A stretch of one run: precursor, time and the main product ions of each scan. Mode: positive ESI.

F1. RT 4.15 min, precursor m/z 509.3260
120.0806,265;
149.0633,158;
166.0496,132;
188.1253,146;
236.0935,256;
245.2022,561;
262.1109,171;
285.2311,227;
289.1091,136;
327.2460,153;
339.1578,135;
345.2522,2440;
346.1021,164;
346.2620,620;
347.2588,229;
355.0745,163;
356.0751,144;
377.1348,145;
378.0855,161;
389.2402,245;
393.1741,180;
409.1768,193;
438.1642,131;
438.2388,235;
464.1919,213;
467.1985,147;
491.1335,170;
491.3075,178;
492.2157,157;
492.3260,166;
493.2401,161;
495.2529,259;
509.3218,9999

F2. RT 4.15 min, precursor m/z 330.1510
153.0727,7544;
161.0632,5875;
174.0920,4763;
175.0412,8122;
200.1733,4942;
216.1002,4832;
224.1642,7556;
238.1363,5202;
242.1747,4841;
250.0166,4916;
266.1742,7400;
272.0465,5450;
272.0901,8838;
273.0799,5375;
285.1637,6267;
286.1112,4751;
288.1791,7816;
290.0964,5023;
301.1286,5730;
311.0939,5704;
312.0901,7140;
312.1224,5577;
313.0458,6100;
313.0686,9999;
313.1640,5300;
314.1068,4901;
315.1096,6158;
316.1539,9612

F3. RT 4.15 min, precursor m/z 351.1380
109.0618,1245;
154.0859,3237;
180.0651,9999;
197.0608,1380;
222.0741,3993;
239.0704,1537;
241.0527,1413;
270.0742,1153;
272.1282,1485;
280.1021,1199;
290.1284,2222;
290.1447,1765;
291.1299,1893;
304.0525,1550;
304.0672,4244;
309.0809,1271;
323.0584,1400;
323.0880,2285;
323.2279,1125;
325.1093,1577;
327.0938,1540;
332.1473,1126;
334.1270,1498;
336.1019,1112;
336.1253,1316;
337.1723,1393

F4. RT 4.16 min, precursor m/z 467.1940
112.0387,2854;
135.0450,3103;
144.0643,4120;
154.0872,5949;
156.1032,3811;
203.0706,9999;
208.1334,3896;
229.0839,2134;
262.1034,2650;
275.0874,2379;
289.1166,2452;
304.0980,2884;
305.1391,3821;
314.1069,2444;
331.1035,2263;
331.1270,3659;
336.1011,5028;
353.1306,5841;
390.0953,2531;
407.1448,2430;
408.1395,3263;
434.1615,2385;
449.0877,3510;
450.0992,4642;
451.0757,2218;
452.1676,2133;
452.1981,2622;
453.0789,3651

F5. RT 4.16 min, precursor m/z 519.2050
86.0956,1969;
113.0573,901;
135.0443,3281;
154.0865,1544;
175.0765,1195;
180.0683,1039;
193.0492,1296;
217.0894,1074;
235.0943,2558;
242.1377,895;
267.0670,866;
322.1267,1282;
323.0493,925;
326.1003,938;
331.0455,1272;
340.0823,903;
341.0711,901;
346.1221,897;
348.1025,1276;
367.0672,846;
371.0395,1224;
393.0620,1283;
404.1083,1479;
405.1503,1025;
407.0356,9999;
408.0423,2010;
409.0469,1074;
419.1364,1110;
430.0743,1207;
446.1317,1867;
465.1612,1143;
474.1827,851;
486.1378,934;
502.1175,1806;
503.1260,1133;
519.1984,8651

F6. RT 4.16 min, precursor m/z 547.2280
135.0442,3247;
151.0200,2961;
154.0850,2168;
160.1360,1979;
180.0668,4641;
208.0928,2898;
210.0841,2290;
288.1220,4130;
306.1301,3025;
310.0866,1996;
311.0891,3730;
323.0896,3266;
332.1103,1854;
338.1432,4748;
339.0863,1772;
351.0886,4721;
352.1039,1755;
354.1306,3669;
363.0855,2370;
367.0816,1782;
379.0836,3361;
395.0709,3440;
402.1335,2210;
414.1040,2199;
435.0647,6835;
437.0651,2666;
437.0967,2900;
446.1446,3059;
488.1278,2549;
489.1629,3300;
492.1255,1792;
502.1469,2158;
504.1523,3054;
529.2731,1972;
531.2258,2732;
547.2298,9999

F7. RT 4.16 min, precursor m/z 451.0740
95.0467,4027;
175.0401,4732;
224.1086,7464;
242.1087,4852;
242.1221,4980;
243.1203,3878;
274.1143,3378;
282.0768,3536;
291.1518,4631;
300.1311,3507;
322.0747,5120;
323.0892,5391;
339.0826,4302;
362.1583,8131;
379.0538,3633;
393.0531,4422;
407.1855,3651;
408.0995,4616;
408.2170,3279;
410.1350,3767;
425.0726,4031;
425.0954,3376;
426.1972,3221;
434.1776,5093;
435.0709,9999;
435.1535,3852;
435.1811,6499;
435.2397,3298;
436.1758,4007;
437.0521,3407;
451.0715,3742

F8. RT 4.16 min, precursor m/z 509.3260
107.0455,710;
135.0450,729;
137.0270,799;
150.0841,742;
180.0647,1084;
243.1510,882;
287.0924,826;
288.1287,710;
308.0476,901;
345.2402,1842;
345.2571,795;
391.1448,837;
396.0471,841;
410.1263,792;
440.1082,728;
447.2257,809;
448.2404,1120;
477.1293,688;
480.2007,997;
491.1063,1294;
492.1666,1135;
492.2241,1093;
493.2046,707;
493.2411,726;
495.2476,6303;
509.3201,9999

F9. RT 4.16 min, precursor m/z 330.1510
178.1239,4893;
196.1322,4978;
216.1040,2867;
217.0952,2409;
220.1321,3715;
224.1655,4301;
238.1402,8177;
242.1751,3116;
253.0882,2787;
266.1766,6281;
271.1437,2542;
272.0867,9999;
277.0189,2509;
284.1511,3332;
289.1401,3727;
290.0950,8942;
294.2404,3116;
295.2124,2577;
311.0971,2673;
312.0679,3657;
313.0708,3484;
313.1565,3198;
316.0227,3572;
330.1502,4286

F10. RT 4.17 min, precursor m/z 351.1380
138.0559,2539;
154.0848,4654;
170.0582,3053;
180.0664,6562;
199.0396,2267;
222.0754,3053;
241.0513,5740;
279.1074,2418;
290.1398,5348;
304.0658,9999;
309.0407,2927;
309.0773,3127;
322.0759,2812;
322.1143,2900;
323.0974,4712;
332.1082,2905;
333.0721,2963;
335.0583,2823;
335.1591,2892;
336.1221,3536;
338.0694,2764

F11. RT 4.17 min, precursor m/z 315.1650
199.1219,515;
200.1304,2040;
213.1375,963;
227.1543,3223;
241.1694,1702;
242.1774,6373;
243.1807,1129;
244.1195,670;
259.1440,9999;
260.1467,1502;
271.1427,655;
300.1833,9204;
301.1872,1997

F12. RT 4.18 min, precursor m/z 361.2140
151.0881,414;
161.0702,856;
163.0895,719;
176.0948,5269;
177.0977,354;
231.1493,1162;
233.1637,1163;
246.1730,6285;
247.1798,9999;
248.1837,1453;
275.1367,557;
287.2115,783;
290.1614,4335;
291.1662,834;
301.1899,617;
322.0634,499;
346.2254,970

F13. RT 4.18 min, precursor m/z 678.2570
140.0687,648;
180.0647,574;
262.1061,635;
288.1233,663;
289.0731,574;
300.1735,608;
309.0713,824;
354.2379,951;
365.0731,617;
367.0797,707;
369.0731,503;
393.0551,516;
407.0775,633;
409.0872,989;
421.0878,500;
425.0781,922;
426.0792,586;
448.1005,627;
449.0882,495;
450.0881,767;
453.0798,1847;
454.0840,646;
459.1294,782;
466.1061,1015;
466.1277,522;
467.1034,640;
475.5415,458;
485.1077,9999;
486.1123,2314;
487.1263,482;
510.0997,468;
542.1240,1126;
560.1491,562;
566.1736,903;
581.1675,528;
661.2636,525

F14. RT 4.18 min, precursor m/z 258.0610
187.1191,339;
197.1046,323;
199.1226,1362;
200.1304,9999;
201.1331,1462;
214.1438,759;
215.1528,1783;
226.1098,2080;
227.1058,344;
231.1474,370;
239.1173,390;
241.0479,772;
241.1326,492;
244.1212,2966;
245.1260,419

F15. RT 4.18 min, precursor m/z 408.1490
195.0926,3110;
215.0677,2850;
230.0711,3467;
230.0824,6664;
256.0596,2980;
269.1191,5449;
270.1166,6684;
278.1616,8864;
294.0927,3905;
296.0551,4005;
296.0903,4900;
297.0670,2882;
308.0551,3577;
312.1135,5424;
312.1255,8254;
349.0695,4547;
363.0814,3475;
377.0632,3585;
390.1579,9999;
391.0450,2932;
391.0796,5834;
391.1537,3447;
392.0971,2785;
392.1500,3065;
393.0475,3160

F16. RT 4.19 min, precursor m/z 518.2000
135.0429,4777;
153.0549,2239;
154.0829,2614;
180.0614,2065;
194.1170,6581;
226.0826,2383;
237.1095,2145;
257.1855,1936;
258.1027,2505;
279.2023,2051;
288.1215,2196;
290.1067,1977;
299.0328,2859;
305.0622,2167;
307.2018,2268;
323.0907,9999;
325.1056,2259;
343.1127,2397;
349.0608,3349;
349.0764,4941;
351.0811,2246;
377.0668,2873;
392.0091,1957;
407.0350,6493;
410.0857,1993;
459.1094,2095;
474.1574,2210;
499.0963,1949;
500.1960,2307;
501.1943,2336;
502.1433,1903;
518.2058,7480

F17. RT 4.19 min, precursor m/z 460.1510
126.0946,660;
135.0459,939;
154.0833,1003;
170.0586,1255;
205.0495,682;
219.0841,789;
269.1230,712;
278.0863,1113;
291.1254,1022;
294.0797,2052;
303.0712,1064;
306.1273,810;
322.0723,1046;
323.1962,9999;
326.1031,1206;
340.1240,759;
349.0758,797;
372.1374,680;
396.1129,1295;
428.1360,1181;
430.1104,687;
441.1626,878;
442.1178,692;
442.1507,1082;
443.2805,776;
444.1569,937;
444.2018,1321;
445.1007,876;
446.0549,786;
460.1516,1509

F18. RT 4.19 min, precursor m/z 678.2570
109.0644,1544;
135.0447,1343;
149.0949,1084;
154.0882,2854;
180.0648,2164;
216.0670,1398;
242.0806,1030;
262.1051,1667;
288.1197,1526;
293.0830,1438;
295.0356,1103;
338.1422,1103;
349.0702,1015;
368.0701,2282;
407.1175,1368;
407.2587,2307;
425.0867,1590;
459.1218,1255;
472.1567,1888;
485.1126,9999;
486.0978,1510;
486.1200,2070;
487.1036,1617;
566.1730,2108;
566.3821,1599;
567.4112,1570;
568.1665,1071;
580.1696,1056;
581.1674,1632;
604.1796,1131;
625.1658,1182;
642.1874,1448;
660.1931,1204;
660.2562,1022;
661.1907,987;
663.3412,1229

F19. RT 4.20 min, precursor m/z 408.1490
204.1171,1088;
230.0793,1665;
278.1622,9999;
296.0460,1097;
297.0788,2290;
299.0503,1101;
300.1285,1876;
312.1189,1127;
325.0726,1096;
328.1247,1686;
335.0542,1135;
349.0738,1530;
361.2055,1228;
365.1013,1851;
366.1682,1419;
366.2302,1123;
380.1425,1093;
390.2678,1703;
391.0477,1290;
391.0758,1850;
391.1556,3645;
392.1181,1210;
393.1001,1737;
408.1537,7001

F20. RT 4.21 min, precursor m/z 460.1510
86.0975,3921;
107.0456,3364;
111.0791,4523;
135.0423,4802;
137.0596,7084;
140.0726,3625;
145.0518,2558;
163.0720,2312;
180.0661,5849;
236.1485,3569;
267.1349,2798;
269.0776,2235;
272.1308,3222;
290.1365,4087;
310.1685,9413;
314.0295,2496;
323.1956,6020;
334.1637,2412;
350.1106,3086;
357.1347,2729;
357.1618,2827;
362.1612,2751;
370.1201,2125;
381.1148,2301;
402.1428,4138;
411.1883,2145;
420.1647,4995;
442.1826,3073;
443.2868,9999;
445.1952,2215;
445.2421,2551;
460.1464,3713

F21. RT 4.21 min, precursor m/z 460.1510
109.0629,6015;
135.0426,2091;
137.0573,4804;
140.0717,3371;
154.0898,2783;
180.0657,3374;
219.1020,4294;
222.0898,2124;
238.1331,2451;
244.1328,2041;
285.0726,2064;
290.1381,4294;
297.0694,2463;
299.0591,2125;
301.0977,2512;
310.1670,9999;
323.1985,4082;
329.0880,3864;
343.1989,2074;
351.0943,2881;
362.1658,3735;
363.1047,2654;
379.1626,2042;
384.0953,3711;
397.2365,2741;
420.1590,2854;
442.1377,5112;
442.2770,2344;
443.2824,8188;
460.1446,5908

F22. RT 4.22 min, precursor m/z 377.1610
194.0503,2882;
195.0649,1251;
207.0573,853;
208.0675,1715;
209.0743,9999;
210.0735,1102;
220.0954,888;
243.0897,835;
265.0758,839;
277.0716,819;
278.1018,4183;
279.1046,933;
280.7733,1178;
293.0953,2591;
295.1264,5129;
333.0796,997;
334.1669,2034;
335.0918,958;
336.1799,875;
338.1067,839;
351.0865,1576;
358.1080,983;
358.2599,945;
361.0686,1533;
362.1601,3706

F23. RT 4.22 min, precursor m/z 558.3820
86.0966,3401;
132.0822,337;
135.0447,324;
144.0789,337;
159.0910,641;
174.0928,1045;
199.1789,4609;
200.1862,762;
208.1383,362;
216.1021,9999;
217.1045,931;
227.1762,1774;
228.1762,402;
233.1280,5331;
234.1296,669;
258.1576,301;
332.1972,3156;
333.2000,1055;
361.2097,373;
386.1492,1028;
388.1704,420;
542.1617,396;
542.2104,332

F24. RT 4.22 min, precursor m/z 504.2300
116.1074,3857;
135.0425,252;
137.0603,238;
154.0864,320;
200.0330,240;
200.1273,379;
258.0369,264;
288.1218,278;
309.1238,742;
315.1212,287;
327.1339,299;
331.1279,396;
343.0771,418;
345.1265,285;
347.1475,536;
348.1485,356;
353.1107,1145;
353.1258,489;
354.1108,371;
359.1419,244;
371.1227,2439;
372.1173,373;
372.1371,260;
373.1263,1821;
374.1316,482;
391.0447,264;
391.1478,3803;
391.1736,666;
392.1549,1012;
461.1790,289;
472.1978,2259;
473.2026,658;
486.1981,299;
486.2314,263;
487.2174,403;
504.2322,9999

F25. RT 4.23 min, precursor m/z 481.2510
85.0623,3723;
154.0881,2323;
205.0882,2460;
252.0883,3191;
295.0600,2876;
309.0771,2340;
321.2137,2275;
321.2294,2669;
333.0908,2755;
334.1688,6740;
337.0922,2242;
351.0848,2437;
352.1727,2508;
362.1624,7447;
363.1625,4458;
379.2016,9999;
380.1633,3256;
380.1849,3985;
407.0769,3102;
408.1220,2315;
435.0684,4102;
436.1272,2292;
439.1838,2551;
462.2941,2474;
463.0656,7281;
463.2983,2199;
464.2242,4863;
465.2638,4171;
466.1752,2540

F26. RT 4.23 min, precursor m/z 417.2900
120.0827,2829;
233.1607,2633;
235.0339,1631;
257.0803,1783;
263.0494,1821;
287.1344,6081;
288.1328,2360;
303.0874,1663;
304.1188,9999;
305.1170,1916;
330.1542,1585;
340.1078,2721;
354.1337,1557;
382.0779,2016;
389.1453,1967;
398.3069,1612;
399.1028,1935;
399.1981,1479;
400.1931,2228;
400.2851,1721;
401.2049,2535;
403.2302,1666

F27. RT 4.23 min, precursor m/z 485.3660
86.0956,9999;
135.0445,5236;
135.0891,3214;
160.1334,3789;
180.0637,4067;
185.1704,4306;
187.0759,2690;
229.0841,3068;
233.0777,5258;
241.0805,2731;
259.1300,4111;
273.2198,2693;
288.1313,2703;
307.0883,2909;
309.1295,2672;
310.0851,2837;
326.0551,2945;
353.0604,3123;
356.1370,3511;
365.0645,2883;
368.1186,3164;
393.0580,3441;
426.1083,2634;
440.1784,3112;
445.1346,3252;
467.2422,3556;
468.1545,2925;
469.2554,2942;
471.1613,3671;
485.3622,6533

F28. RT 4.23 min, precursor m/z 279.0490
137.0591,900;
147.1167,855;
151.0726,1619;
154.0809,1608;
165.0570,1474;
168.1050,1012;
177.1305,928;
179.0736,1246;
191.0997,851;
193.0562,889;
196.0988,958;
201.0355,4056;
201.0454,9999;
206.1005,1449;
209.0851,889;
215.1103,1364;
220.1352,1192;
236.1120,1443;
237.0423,1528;
237.1576,1191;
238.0614,1656;
243.1074,910;
255.0599,883;
260.0892,1182;
261.1136,1420;
261.1557,958;
262.0656,976;
263.0146,1255;
263.0772,1892;
265.0445,1155

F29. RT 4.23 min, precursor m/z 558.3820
86.0925,947;
86.0984,2210;
140.0698,639;
174.0915,953;
180.0668,933;
185.1634,3029;
199.1821,1782;
208.1350,763;
213.1622,685;
216.1017,9999;
217.1022,851;
233.1268,4921;
306.1337,633;
311.1484,634;
332.1947,1241;
346.2137,2066;
351.0752,980;
361.0995,1103;
377.1485,758;
386.1410,721;
429.1259,902;
429.1791,742;
448.1606,725;
514.1592,769;
515.1359,673;
540.1359,640;
540.2996,668;
541.1879,729;
541.2602,976;
542.1945,1164;
543.1212,1676

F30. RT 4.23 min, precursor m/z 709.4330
109.0641,2734;
120.0830,5375;
132.0806,3784;
135.0444,4912;
137.0587,2651;
154.0876,2697;
159.0928,9442;
167.0622,2071;
180.0684,3261;
203.0365,2507;
215.1424,1877;
222.0803,2042;
233.1646,1893;
243.1680,2136;
248.0900,2734;
263.1359,9999;
265.0825,2252;
274.1090,2245;
275.1283,3816;
288.1100,2602;
288.1253,2025;
340.0689,2297;
340.1185,2563;
367.1425,1913;
380.1119,2038;
438.1893,2585;
459.1055,2256;
470.2722,3413;
497.2286,3466;
551.1440,2549;
603.2463,2184;
609.2316,2023;
674.2275,2944;
691.2747,1927;
693.3211,2165;
694.2294,1825

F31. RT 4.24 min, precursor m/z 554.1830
86.0978,9999;
166.0479,4333;
188.0710,4909;
199.1836,8471;
216.1013,7216;
233.1219,6908;
283.0959,7572;
284.1988,6767;
313.1126,4326;
326.1031,4431;
333.0900,4336;
339.0992,4343;
340.0728,4555;
341.1108,4731;
346.1263,4401;
347.1459,5971;
353.1097,4065;
354.1029,8554;
355.0874,5024;
369.1190,4082;
381.0999,7333;
384.1017,6772;
397.0785,4277;
423.2299,5434;
440.1794,5776;
441.1064,9828;
441.1644,6376;
450.1571,6323;
462.1346,4855;
489.1982,4160;
491.2208,4282;
497.1761,4321;
510.1702,4101;
535.1733,4670;
537.2098,4475;
538.1681,5317

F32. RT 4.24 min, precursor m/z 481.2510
124.0384,3793;
135.0424,4038;
149.0589,2168;
154.0882,3151;
168.0988,2188;
252.0852,2584;
255.1074,2705;
295.0883,2753;
334.1578,2672;
351.0532,2237;
362.1595,4746;
379.2027,3384;
380.2157,2428;
389.0595,2371;
393.0616,2124;
395.0798,3888;
407.0722,3589;
408.1093,4317;
435.0753,4724;
436.0698,2282;
436.1107,3338;
451.1651,4086;
463.0655,9999;
463.3069,3439;
464.0640,3552;
465.0756,2821;
465.2770,3002;
481.2488,6503

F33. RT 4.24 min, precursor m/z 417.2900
173.0961,1520;
232.0862,1809;
241.1189,1582;
276.2308,3684;
278.2455,1942;
284.1252,1540;
287.1375,4311;
288.1400,1540;
293.2158,2041;
294.2422,3908;
297.0772,1766;
303.0891,2663;
304.1182,5000;
304.2266,1977;
305.1109,1551;
312.2519,1586;
320.1161,1542;
322.2384,2815;
328.1353,1918;
330.2654,1531;
340.2505,4677;
354.2599,1457;
358.2597,1540;
382.2583,6415;
384.1803,2044;
399.1968,1665;
400.1736,1914;
400.2693,9999;
401.2228,1488;
401.2748,2462;
402.1670,2225;
402.2729,1886

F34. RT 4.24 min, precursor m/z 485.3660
86.0962,3388;
106.0556,2620;
109.0629,2380;
135.0441,2994;
138.0562,2343;
160.1348,3573;
161.0747,2428;
185.1638,4031;
194.0796,2456;
213.0942,2966;
238.1758,2530;
261.1095,2833;
321.0759,3806;
322.0782,3501;
351.0513,2866;
370.1314,2639;
371.1087,2798;
373.1482,3220;
393.0549,2672;
395.1258,3286;
427.1515,2413;
453.0933,2456;
455.1423,3366;
467.1926,4507;
467.3440,9999;
469.2254,4359;
470.2818,2759

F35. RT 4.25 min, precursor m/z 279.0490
123.0432,693;
135.0455,824;
135.0854,743;
180.0983,1001;
192.1355,739;
193.0891,1039;
201.0453,9999;
202.0540,1551;
221.1275,736;
223.0730,698;
235.0721,713;
237.0354,872;
237.0718,1262;
237.1205,868;
238.0635,864;
251.0697,748;
255.0672,720;
255.0958,1104;
260.0886,2031;
261.0582,1491;
261.1036,1380;
262.1736,743;
264.1573,770;
267.0496,758

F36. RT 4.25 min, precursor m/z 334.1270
91.0504,420;
95.0501,393;
119.0751,582;
120.0802,2260;
139.0640,532;
179.0814,484;
188.0737,515;
194.1178,1095;
195.0315,405;
206.0821,491;
214.1228,3506;
215.1179,495;
242.1141,2778;
242.2066,792;
243.1194,407;
243.2099,405;
257.0708,750;
260.1283,1565;
265.1195,523;
280.1277,409;
288.1595,9999;
289.1642,2952;
290.1135,405;
291.0695,556;
306.1354,649;
307.2025,434;
316.1538,1720;
318.1004,2498;
318.2463,425;
319.2029,2451;
320.2012,472

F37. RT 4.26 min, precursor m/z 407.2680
111.0546,9999;
231.0907,744;
295.1816,654;
296.1040,1523;
297.0708,1020;
333.1767,706;
335.0804,800;
360.0737,993;
369.1982,1098;
369.2132,1219;
370.2192,693;
376.0741,683;
379.1859,2606;
380.1863,752;
388.2442,720;
389.2506,900;
389.2803,3788;
390.1689,1683;
390.2487,1030;
390.2663,694;
390.2866,723;
391.0435,846;
391.1914,734;
392.1153,980;
393.1937,772

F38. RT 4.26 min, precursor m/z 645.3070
109.0650,502;
120.0831,435;
140.0707,453;
154.0853,835;
250.1443,503;
276.0551,591;
318.0630,450;
321.2145,516;
355.0585,498;
381.0710,489;
395.1222,1080;
396.0840,431;
423.0859,472;
423.1173,892;
427.1522,1782;
428.1605,630;
437.0709,458;
453.1663,604;
455.1440,3645;
456.1489,1824;
473.1023,480;
483.1732,1656;
484.1809,542;
485.1994,887;
486.1921,478;
487.1709,9999;
488.1767,2654;
519.1842,696;
520.1787,755;
551.2004,1099;
578.2186,442;
583.2227,523;
595.2152,724;
627.1949,587;
627.2482,1632;
628.2434,647

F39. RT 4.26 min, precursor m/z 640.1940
95.0490,1510;
109.0282,1554;
109.0658,1894;
140.0697,3553;
154.0838,2337;
158.0627,1521;
166.0488,1762;
180.0642,7213;
222.0765,2089;
262.1077,2382;
315.1228,1736;
355.0789,2407;
365.1375,2033;
395.0744,1617;
397.0903,9999;
423.0611,3048;
425.0861,1711;
457.1140,1946;
463.0605,7027;
464.0493,2007;
465.0815,2180;
468.0455,2314;
471.0819,1660;
483.0677,1408;
484.0610,1589;
495.0975,1964;
509.0504,6821;
510.0624,1781;
511.0897,1768;
532.1470,1481;
542.2861,3324;
558.1497,1708;
576.1449,5173;
577.1493,1775;
598.1373,2222;
606.1479,1481

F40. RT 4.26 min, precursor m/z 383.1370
180.0976,7189;
184.0849,3981;
189.0301,3652;
204.0675,3673;
255.0755,5973;
307.1895,6741;
312.1425,3762;
327.0749,4181;
327.1078,4007;
337.1568,5014;
365.0656,6016;
365.1525,9999;
366.1133,7456;
367.0829,3759;
368.0882,6144;
368.1065,6054;
368.1508,9059

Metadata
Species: Lecanicillium psalliotae
Instrument: Xevo TQ MS
This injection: strain: H35; medium: brown rice
Project: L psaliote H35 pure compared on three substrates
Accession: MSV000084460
